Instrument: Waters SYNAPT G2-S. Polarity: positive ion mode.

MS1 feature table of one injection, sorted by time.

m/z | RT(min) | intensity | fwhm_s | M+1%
172.977 | 1.15 | 1.9e2 | 24 | -
149.024 | 1.15 | 1.8e2 | 10 | -
293.854 | 1.15 | 1.5e2 | 8 | -
250.877 | 1.15 | 1.5e2 | 7 | -
130.008 | 1.15 | 1.2e2 | 12 | -
194.936 | 1.17 | 6.2e2 | 9 | -
142.967 | 1.17 | 3.2e2 | 31 | -
208.943 | 1.17 | 2.1e2 | 10 | -
130.966 | 1.17 | 2.1e2 | 18 | -
392.814 | 1.17 | 2.1e2 | 18 | -
168.954 | 1.17 | 1.6e2 | 8 | -
201.864 | 1.17 | 1.5e2 | 24 | -
234.904 | 1.17 | 1.4e2 | 10 | -
191.935 | 1.18 | 3.7e2 | 5 | -
141.002 | 1.18 | 2.2e2 | 17 | -
145.035 | 1.18 | 1.8e2 | 6 | -
158.961 | 1.18 | 1.4e2 | 9 | -
112.969 | 1.18 | 1.4e2 | 4 | -
253.836 | 1.18 | 1.2e2 | 11 | -
158.003 | 1.18 | 1.1e2 | 12 | -
195.913 | 1.19 | 5.7e2 | 7 | -
170.978 | 1.19 | 2.6e2 | 4 | -
114.970 | 1.19 | 2.3e2 | 14 | -
251.908 | 1.19 | 1.8e2 | 7 | -
249.887 | 1.19 | 1.3e2 | 21 | -
213.892 | 1.21 | 2.0e2 | 12 | -
70.942 | 1.21 | 1.1e2 | 12 | -
159.967 | 1.21 | 1.0e2 | 9 | -
181.980 | 1.21 | 9.8e1 | 8 | -
192.945 | 1.22 | 2.0e2 | 14 | -
244.866 | 1.22 | 1.9e2 | 11 | -
173.930 | 1.22 | 1.2e2 | 9 | -
209.926 | 1.24 | 3.7e2 | 21 | -
131.929 | 1.24 | 3.3e2 | 12 | -
138.970 | 1.24 | 2.0e2 | 20 | -
219.934 | 1.24 | 1.9e2 | 10 | -
268.907 | 1.24 | 1.8e2 | 9 | -
223.907 | 1.24 | 1.8e2 | 15 | -
263.864 | 1.24 | 1.4e2 | 12 | -
138.985 | 1.24 | 1.1e2 | 11 | -
